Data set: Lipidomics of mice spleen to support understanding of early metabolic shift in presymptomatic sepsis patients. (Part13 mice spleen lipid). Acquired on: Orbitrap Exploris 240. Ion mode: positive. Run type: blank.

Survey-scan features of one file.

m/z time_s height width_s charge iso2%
746.888 797 4.2e5 11 - -
797.587 797 4.1e5 13 - -
888.652 797 3.7e5 9 - -
856.254 797 3.6e5 6 - -
814.475 797 3.6e5 7 - -
808.720 797 3.4e5 8 - -
742.104 797 3.4e5 7 - -
719.536 797 3.0e5 8 - -
496.421 797 3.0e5 22 - -
879.647 797 3.0e5 13 - -
928.101 797 2.8e5 6 - -
755.110 797 2.8e5 4 - -
867.011 797 2.8e5 7 - -
540.447 797 2.7e5 13 - -
777.574 798 1.1e6 7 - -
825.230 798 7.2e5 7 - -
792.585 798 6.7e5 7 1 -
812.349 798 6.6e5 8 - -
779.699 798 6.3e5 3 - -
772.568 798 6.3e5 13 - -
818.100 798 6.3e5 8 - -
812.599 798 6.0e5 5 - -
861.632 798 5.9e5 9 - -
857.634 798 5.9e5 7 2 -
775.791 798 5.4e5 5 - -
776.016 798 5.4e5 5 - -
769.455 798 5.3e5 7 - -
892.660 798 5.2e5 10 - -
758.225 798 5.1e5 6 - -
812.473 798 5.1e5 9 - -
759.895 798 5.1e5 10 - -
787.247 798 5.1e5 7 3 -
837.865 798 5.0e5 6 - -
779.826 798 4.8e5 8 - -
825.107 798 4.7e5 11 - -
839.865 798 4.7e5 7 - -
848.871 798 4.6e5 3 - -
737.216 798 4.4e5 10 - -
792.333 798 4.4e5 10 - -
817.725 798 4.3e5 10 - -
